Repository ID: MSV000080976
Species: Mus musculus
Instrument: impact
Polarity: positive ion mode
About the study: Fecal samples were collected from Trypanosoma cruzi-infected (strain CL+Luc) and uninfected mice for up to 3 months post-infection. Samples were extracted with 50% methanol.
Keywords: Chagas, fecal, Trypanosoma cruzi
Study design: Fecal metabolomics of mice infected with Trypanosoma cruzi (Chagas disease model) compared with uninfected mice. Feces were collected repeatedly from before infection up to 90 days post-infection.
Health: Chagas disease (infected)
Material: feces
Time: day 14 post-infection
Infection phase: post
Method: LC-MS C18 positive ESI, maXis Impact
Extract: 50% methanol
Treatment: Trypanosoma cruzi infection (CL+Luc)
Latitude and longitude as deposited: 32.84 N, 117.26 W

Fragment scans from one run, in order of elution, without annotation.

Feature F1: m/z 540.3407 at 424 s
> 25 %: 540.340. ≤ 25 %: 504.329 / 504.832 / 117.096 / 184.076 / 511.332 / 175.136 / 131.073 / 511.836 / 361.181.

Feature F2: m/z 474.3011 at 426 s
> 25 %: 474.301 / 438.289. ≤ 25 %: 438.792 / 165.095 / 439.289 / 201.100 / 230.121 / 149.100 / 93.075 / 201.009.

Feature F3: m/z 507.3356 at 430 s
> 25 %: 505.323. ≤ 25 %: 487.309 / 477.330 / 459.315 / 469.305 / 184.077 / 103.043 / 478.331 / 504.295 / 474.309.

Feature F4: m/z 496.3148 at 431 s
> 25 %: 496.314. ≤ 25 %: 184.077 / 155.013 / 493.296 / 467.318 / 124.043 / 494.298 / 460.306 / 104.110 / 389.212.

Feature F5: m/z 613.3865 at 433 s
> 25 %: 613.387 / 577.376. ≤ 25 %: 577.878 / 131.076 / 578.378 / 103.079 / 230.119 / 201.099 / 548.369 / 117.094.

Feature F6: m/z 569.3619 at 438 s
> 25 %: 569.361. ≤ 25 %: 533.352 / 165.096 / 533.850 / 175.137 / 131.074 / 142.944 / 540.357 / 117.094 / 361.185.

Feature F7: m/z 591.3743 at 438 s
> 25 %: 591.374. ≤ 25 %: 151.079 / 555.359 / 117.095 / 191.110 / 555.868 / 175.136 / 148.007 / 103.043 / 562.872.

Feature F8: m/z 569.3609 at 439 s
> 25 %: 569.360. ≤ 25 %: 533.349 / 540.362 / 175.138 / 117.094 / 165.095 / 533.854 / 142.940 / 535.309 / 303.143.

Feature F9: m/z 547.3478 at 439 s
> 25 %: 547.347. ≤ 25 %: 511.337 / 117.096 / 487.280 / 511.837 / 518.343 / 518.850 / 505.327 / 523.335 / 175.133.

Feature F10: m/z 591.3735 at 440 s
> 25 %: 591.372. ≤ 25 %: 151.079 / 555.367 / 555.866 / 117.093 / 589.400 / 562.370 / 175.079 / 175.136 / 562.877.

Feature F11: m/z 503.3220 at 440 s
> 25 %: 503.322 / 467.310 / 467.814. ≤ 25 %: 501.355 / 468.316 / 131.075 / 451.277 / 500.330 / 467.256 / 500.376.

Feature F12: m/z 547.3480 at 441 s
> 25 %: 547.349. ≤ 25 %: 487.281 / 184.078 / 518.343 / 104.111 / 117.095 / 505.325 / 175.137 / 433.240 / 375.202.

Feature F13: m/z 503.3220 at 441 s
> 25 %: 503.321 / 467.312 / 501.357. ≤ 25 %: 467.810 / 468.317 / 500.373 / 131.076 / 342.887.

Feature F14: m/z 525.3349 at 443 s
> 25 %: 525.337 / 184.077. ≤ 25 %: 104.111 / 341.307 / 258.114 / 142.943 / 496.334 / 331.177 / 489.826 / 342.309.

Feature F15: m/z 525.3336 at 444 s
> 25 %: 525.335 / 184.077. ≤ 25 %: 104.111 / 496.331 / 341.306 / 489.321 / 185.078 / 142.942 / 496.832 / 125.004.

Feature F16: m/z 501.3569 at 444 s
> 25 %: 501.356. ≤ 25 %: 467.310 / 467.814 / 499.380 / 499.336 / 468.304 / 131.080 / 165.093 / 498.327.

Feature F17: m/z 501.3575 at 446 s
> 25 %: 501.358. ≤ 25 %: 467.311 / 499.332 / 467.813 / 499.377 / 87.048 / 433.206.

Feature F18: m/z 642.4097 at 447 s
> 25 %: 642.409 / 469.368. ≤ 25 %: 165.094 / 606.396 / 131.074 / 470.373 / 606.897 / 607.401 / 166.097 / 199.025.

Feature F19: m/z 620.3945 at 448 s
> 25 %: 620.397. ≤ 25 %: 584.386 / 131.074 / 585.389 / 584.884 / 353.199 / 175.139 / 371.212 / 189.117 / 617.421.

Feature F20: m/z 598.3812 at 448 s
> 25 %: 598.383. ≤ 25 %: 562.373 / 562.871 / 563.371 / 131.074 / 117.093 / 389.260 / 175.137 / 462.270 / 135.122.

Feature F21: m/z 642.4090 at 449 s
> 25 %: 642.407. ≤ 25 %: 469.367 / 165.096 / 606.399 / 117.095 / 470.369 / 606.894 / 131.073 / 166.098 / 199.024.

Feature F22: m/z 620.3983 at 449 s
> 25 %: 620.396. ≤ 25 %: 584.381 / 131.074 / 584.888 / 585.387 / 617.407 / 117.096 / 371.214 / 353.206 / 591.896.

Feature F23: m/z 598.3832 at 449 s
> 25 %: 598.382. ≤ 25 %: 562.369 / 562.874 / 117.096 / 131.074 / 563.374 / 569.884 / 175.138 / 303.144 / 419.227.

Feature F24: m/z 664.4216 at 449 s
> 25 %: 664.421. ≤ 25 %: 117.094 / 628.403 / 131.074 / 628.888 / 103.044 / 635.915 / 635.429 / 661.460 / 175.135.

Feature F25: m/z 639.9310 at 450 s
> 25 %: 165.094 / 636.419 / 117.094 / 606.394 / 636.921 / 175.137. ≤ 25 %: 469.368 / 606.904 / 613.915 / 333.153.

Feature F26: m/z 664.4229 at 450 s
> 25 %: 664.422. ≤ 25 %: 117.096 / 628.393 / 131.074 / 662.398 / 661.461 / 175.136 / 628.875 / 609.348 / 629.420.

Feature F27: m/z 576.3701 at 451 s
> 25 %: 576.369. ≤ 25 %: 540.363 / 540.862 / 175.137 / 541.363 / 547.368 / 117.096 / 131.074 / 103.045 / 230.121.

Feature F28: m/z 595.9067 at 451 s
> 25 %: 562.371 / 569.380 / 175.136 / 117.096 / 131.076 / 562.872 / 569.881 / 477.266 / 303.150 / 103.044.

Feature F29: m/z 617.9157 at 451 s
> 25 %: 117.095 / 175.137 / 103.043 / 591.395 / 584.385 / 405.213 / 614.410 / 591.897 / 131.073 / 347.172.

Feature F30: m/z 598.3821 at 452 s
> 25 %: 598.383. ≤ 25 %: 117.095 / 361.188 / 175.135 / 569.881 / 569.377 / 562.373 / 593.353 / 535.315 / 419.229.

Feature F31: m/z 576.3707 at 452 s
> 25 %: 576.370. ≤ 25 %: 540.356 / 117.095 / 547.366 / 175.140 / 313.200 / 547.859 / 491.283 / 573.354 / 433.246.

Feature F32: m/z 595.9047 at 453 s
> 25 %: 117.095 / 175.137 / 562.378 / 569.383 / 535.309 / 593.354 / 562.883 / 87.049 / 389.253 / 103.042.

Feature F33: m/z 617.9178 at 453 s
> 25 %: 614.413 / 591.397 / 175.135 / 117.098 / 405.213 / 615.410 / 131.071 / 103.043 / 616.394 / 157.105.

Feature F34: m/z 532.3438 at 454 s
> 25 %: 532.343 / 496.332. ≤ 25 %: 496.835 / 497.333 / 131.075 / 497.842.

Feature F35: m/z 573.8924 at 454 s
> 25 %: 117.095 / 547.375 / 540.353 / 491.283 / 548.371 / 547.866 / 175.139 / 376.209 / 433.246 / 313.203.

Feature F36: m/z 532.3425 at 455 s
> 25 %: 532.341 / 496.334 / 496.831. ≤ 25 %: 497.335 / 131.075 / 497.836 / 313.207.

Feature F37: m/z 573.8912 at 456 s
> 25 %: 117.094 / 547.865 / 276.069 / 175.138 / 547.362 / 491.280 / 540.360 / 375.201 / 549.326 / 540.860.

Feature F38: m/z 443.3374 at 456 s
> 25 %: 443.336. ≤ 25 %: 165.095 / 107.089 / 133.105 / 191.111 / 121.105 / 151.077 / 161.135 / 166.096 / 229.198.

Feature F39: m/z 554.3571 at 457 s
> 25 %: 554.356. ≤ 25 %: 525.361 / 117.095 / 131.075 / 525.851 / 447.298 / 331.174 / 117.057 / 518.840 / 447.258.

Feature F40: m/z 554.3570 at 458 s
> 25 %: 554.356. ≤ 25 %: 525.358 / 525.860 / 447.256 / 518.849 / 117.094 / 389.209 / 175.136 / 131.075 / 313.206.

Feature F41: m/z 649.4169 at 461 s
> 25 %: 649.417. ≤ 25 %: 613.406 / 131.074 / 117.094 / 613.905 / 233.180 / 175.135 / 103.079 / 620.414 / 614.417.

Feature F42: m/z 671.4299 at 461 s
> 25 %: 671.429. ≤ 25 %: 117.096 / 635.420 / 131.075 / 175.136 / 233.177 / 669.443 / 642.927 / 389.252 / 391.198.

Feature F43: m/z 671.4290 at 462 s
> 25 %: 671.429. ≤ 25 %: 117.094 / 175.136 / 131.073 / 635.413 / 233.179 / 348.288 / 333.155 / 507.276 / 313.201.

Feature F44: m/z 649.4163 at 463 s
> 25 %: 649.416. ≤ 25 %: 117.094 / 613.906 / 175.136 / 613.402 / 620.406 / 620.919 / 614.413 / 647.451 / 233.180.

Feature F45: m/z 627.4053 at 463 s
> 25 %: 627.403. ≤ 25 %: 117.095 / 598.402 / 131.073 / 591.891 / 591.390 / 593.359 / 175.136 / 477.266 / 419.224.

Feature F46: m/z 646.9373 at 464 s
> 25 %: 117.095 / 175.135 / 643.419 / 620.405 / 131.073 / 613.404 / 637.385 / 99.085. ≤ 25 %: 87.049 / 579.336.

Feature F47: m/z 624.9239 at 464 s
> 25 %: 117.094 / 622.033 / 621.410 / 175.137 / 591.386 / 598.391 / 598.902 / 233.178 / 477.267 / 389.246.

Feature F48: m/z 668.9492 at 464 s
> 25 %: 665.438 / 665.942 / 635.418 / 175.136 / 666.448 / 117.094 / 389.250 / 642.425 / 103.043 / 333.155.

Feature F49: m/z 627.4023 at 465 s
> 25 %: 627.402. ≤ 25 %: 117.094 / 175.137 / 361.186 / 598.395 / 598.901 / 419.225 / 313.197 / 233.179 / 103.043.

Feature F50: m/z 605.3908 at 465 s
> 25 %: 605.391. ≤ 25 %: 165.094 / 175.136 / 117.094 / 576.383 / 433.243 / 375.199 / 576.886 / 103.042 / 602.371.

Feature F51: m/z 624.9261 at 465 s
> 25 %: 117.095 / 622.029 / 175.136 / 598.405 / 419.224 / 621.418 / 361.186 / 535.305 / 233.178 / 598.905.

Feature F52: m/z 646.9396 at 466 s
> 25 %: 117.096 / 643.431 / 471.380 / 175.136 / 463.249 / 643.930 / 620.412 / 157.127 / 579.336 / 644.432.

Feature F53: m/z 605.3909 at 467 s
> 25 %: 605.390. ≤ 25 %: 165.095 / 117.095 / 175.137 / 549.325 / 433.245 / 471.347 / 103.043 / 569.391 / 576.388.

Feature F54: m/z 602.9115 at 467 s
> 25 %: 576.391 / 175.136 / 117.094 / 433.240 / 165.093 / 375.201 / 569.377 / 157.126 / 103.044 / 576.889.

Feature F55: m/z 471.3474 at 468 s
> 25 %: 471.345. ≤ 25 %: 321.281 / 165.092 / 244.159 / 95.091 / 123.122 / 151.078.

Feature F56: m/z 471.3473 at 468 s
> 25 %: 471.345. ≤ 25 %: 165.094 / 321.280 / 151.079.

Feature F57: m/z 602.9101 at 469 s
> 25 %: 165.094 / 576.385 / 175.136 / 117.095 / 599.905 / 433.247 / 601.366 / 599.410 / 491.290 / 375.197.

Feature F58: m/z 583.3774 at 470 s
> 25 %: 583.377. ≤ 25 %: 117.094 / 554.370 / 313.198 / 389.257 / 389.217 / 175.136 / 554.869 / 233.178 / 563.334.

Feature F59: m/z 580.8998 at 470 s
> 25 %: 554.878 / 447.287 / 554.373 / 117.095 / 175.138 / 389.211 / 547.369 / 233.179 / 135.121 / 115.082.

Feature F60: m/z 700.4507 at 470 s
> 25 %: 700.448 / 131.074. ≤ 25 %: 664.438 / 665.445 / 664.947 / 403.241 / 233.179 / 117.094.

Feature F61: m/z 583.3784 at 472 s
> 25 %: 583.377. ≤ 25 %: 554.378 / 554.877 / 117.095 / 175.137 / 131.074 / 563.334 / 313.197 / 157.106 / 447.265.

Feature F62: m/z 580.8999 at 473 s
> 25 %: 554.369 / 554.888 / 389.219 / 390.217 / 505.310 / 389.252 / 157.109 / 117.094 / 331.178 / 555.380.

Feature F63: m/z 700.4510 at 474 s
> 25 %: 700.450. ≤ 25 %: 175.137 / 117.095 / 186.125 / 681.399 / 115.080 / 313.202 / 664.935 / 671.445 / 623.365.

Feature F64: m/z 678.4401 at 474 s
> 25 %: 678.436. ≤ 25 %: 117.095 / 131.074 / 175.137 / 642.429 / 233.178 / 642.925 / 676.409 / 649.429 / 103.044.

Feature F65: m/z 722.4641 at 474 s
> 25 %: 722.463. ≤ 25 %: 117.095 / 175.137 / 186.128 / 157.125 / 389.251 / 233.178 / 609.356 / 313.197 / 99.085.

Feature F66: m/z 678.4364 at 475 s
> 25 %: 678.436. ≤ 25 %: 175.137 / 117.095 / 99.085 / 131.074 / 642.423 / 103.044 / 649.937 / 405.211 / 157.128.

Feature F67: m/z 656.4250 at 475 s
> 25 %: 656.423. ≤ 25 %: 117.095 / 175.136 / 620.912 / 627.428 / 620.410 / 313.202 / 103.042 / 131.074 / 389.249.

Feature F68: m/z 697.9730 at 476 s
> 25 %: 117.095 / 694.465 / 175.137 / 671.450 / 694.959 / 695.461 / 157.104 / 565.332. ≤ 25 %: 389.249 / 623.366.

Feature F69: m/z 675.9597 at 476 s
> 25 %: 175.135 / 233.176 / 117.094 / 672.450 / 672.948 / 157.126 / 186.128 / 313.202 / 99.085 / 405.211.

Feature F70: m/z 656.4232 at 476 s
> 25 %: 656.424. ≤ 25 %: 117.094 / 175.137 / 361.188 / 593.348 / 627.419 / 313.198 / 535.311 / 419.225 / 477.267.

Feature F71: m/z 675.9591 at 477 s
> 25 %: 117.094 / 175.138 / 672.451 / 649.434 / 447.296 / 186.128 / 157.126 / 103.043 / 637.376 / 233.176.

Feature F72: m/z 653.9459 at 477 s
> 25 %: 117.095 / 175.134 / 419.228 / 651.394 / 389.253 / 593.356 / 627.920 / 233.176 / 627.420 / 313.199.

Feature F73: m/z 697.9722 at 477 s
> 25 %: 694.464 / 694.957 / 117.095. ≤ 25 %: 175.137 / 695.471 / 157.107 / 233.179 / 623.368 / 693.952 / 681.399.

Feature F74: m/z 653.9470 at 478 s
> 25 %: 117.094 / 175.134 / 419.230 / 651.398 / 650.934 / 627.925 / 535.314 / 505.340 / 620.419 / 650.437.

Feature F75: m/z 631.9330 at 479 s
> 25 %: 117.096 / 175.135 / 233.176 / 628.407 / 629.442 / 605.407 / 433.240 / 103.043 / 157.104 / 313.203.

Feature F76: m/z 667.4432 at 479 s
> 25 %: 664.403 / 665.427 / 664.913 / 634.413 / 117.094 / 521.299 / 175.137 / 131.073 / 627.905 / 637.379.

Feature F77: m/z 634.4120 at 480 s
> 25 %: 634.412. ≤ 25 %: 117.096 / 605.411 / 433.244 / 317.162 / 375.201 / 549.326 / 175.137 / 607.366 / 157.107.

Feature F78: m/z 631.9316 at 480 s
> 25 %: 117.095 / 233.179 / 605.409 / 433.245 / 628.430 / 491.282 / 186.128 / 175.136 / 87.049 / 605.915.

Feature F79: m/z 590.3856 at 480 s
> 25 %: 590.384 / 554.376 / 554.876. ≤ 25 %: 131.074 / 555.384 / 587.390 / 411.365 / 175.134 / 555.883 / 587.674.

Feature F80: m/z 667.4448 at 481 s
> 25 %: 664.418 / 131.074 / 117.095 / 663.921 / 634.918 / 664.908 / 665.374 / 665.419 / 175.135 / 634.413.

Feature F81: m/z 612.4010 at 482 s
> 25 %: 612.399. ≤ 25 %: 117.095 / 583.394 / 175.137 / 447.268 / 583.893 / 505.299 / 331.177 / 131.076 / 389.219.

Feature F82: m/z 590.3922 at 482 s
> 25 %: 590.387 / 554.375. ≤ 25 %: 554.878 / 555.381 / 131.073 / 99.084 / 175.134 / 447.294 / 389.259 / 461.270.

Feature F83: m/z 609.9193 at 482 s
> 25 %: 117.095 / 607.062 / 583.390 / 606.406 / 505.300 / 607.400 / 606.719 / 87.050 / 279.236 / 583.898.

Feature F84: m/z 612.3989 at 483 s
> 25 %: 612.399. ≤ 25 %: 583.397 / 583.897 / 389.217 / 175.139 / 117.094 / 505.300 / 233.179 / 117.060 / 584.396.

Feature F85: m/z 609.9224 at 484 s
> 25 %: 583.397 / 117.096 / 583.897 / 607.050 / 175.138 / 447.266 / 607.374 / 165.093 / 606.723 / 606.415.

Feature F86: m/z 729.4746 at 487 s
> 25 %: 729.471. ≤ 25 %: 117.095 / 175.136 / 186.127 / 681.406 / 233.177 / 157.125 / 333.154 / 447.298 / 99.082.

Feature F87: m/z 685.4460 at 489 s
> 25 %: 685.446. ≤ 25 %: 117.095 / 233.177 / 175.136 / 313.203 / 103.043 / 477.269 / 593.355 / 419.226 / 535.312.

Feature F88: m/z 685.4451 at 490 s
> 25 %: 685.445. ≤ 25 %: 117.095 / 175.136 / 389.252 / 157.107 / 651.398 / 535.312 / 131.074 / 656.439 / 313.204.

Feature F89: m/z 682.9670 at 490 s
> 25 %: 117.094 / 679.459 / 175.136 / 419.228 / 389.250 / 651.393 / 233.178 / 103.043 / 447.297. ≤ 25 %: 477.269.

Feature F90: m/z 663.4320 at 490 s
> 25 %: 663.432. ≤ 25 %: 117.095 / 233.178 / 175.136 / 103.043 / 433.243 / 157.125 / 491.285 / 634.428 / 375.205.

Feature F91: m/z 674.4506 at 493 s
> 25 %: 671.417 / 175.135 / 117.095 / 670.921 / 672.426 / 641.429 / 671.921 / 419.229 / 579.369 / 131.072.

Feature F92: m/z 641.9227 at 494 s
> 25 %: 641.920. ≤ 25 %: 117.096 / 175.137 / 581.382 / 233.176 / 612.418 / 447.288 / 331.176 / 582.055 / 605.407.

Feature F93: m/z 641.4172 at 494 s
> 25 %: 641.419. ≤ 25 %: 117.095 / 612.417 / 612.914 / 563.339 / 99.084 / 175.137 / 613.419 / 331.178 / 389.210.

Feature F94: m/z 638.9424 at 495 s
> 25 %: 117.094 / 175.138 / 612.423 / 635.731 / 621.384 / 612.921 / 635.424 / 157.110 / 117.061 / 447.300.

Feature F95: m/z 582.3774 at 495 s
> 25 %: 582.383. ≤ 25 %: 117.094 / 331.210 / 175.135 / 447.297 / 389.254 / 505.335 / 313.201 / 563.378 / 580.032.

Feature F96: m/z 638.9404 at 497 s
> 25 %: 635.429 / 117.096 / 612.414 / 635.735 / 175.137 / 447.259 / 186.121 / 389.257 / 612.912 / 389.217.

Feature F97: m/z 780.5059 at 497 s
> 25 %: 780.505. ≤ 25 %: 175.137 / 117.095 / 233.178 / 778.863 / 389.252 / 157.109 / 99.084 / 667.389 / 331.210.

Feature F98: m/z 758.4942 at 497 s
> 25 %: 758.492. ≤ 25 %: 117.095 / 175.138 / 233.178 / 313.199 / 389.252 / 681.398 / 186.127 / 157.108 / 623.361.

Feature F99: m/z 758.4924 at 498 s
> 25 %: 758.492. ≤ 25 %: 117.095 / 175.136 / 186.128 / 233.178 / 157.107 / 389.253 / 739.447 / 447.293 / 565.320.

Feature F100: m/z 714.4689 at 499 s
> 25 %: 714.467. ≤ 25 %: 117.095 / 175.136 / 103.043 / 313.205 / 233.177 / 389.251 / 651.402 / 685.471 / 535.315.
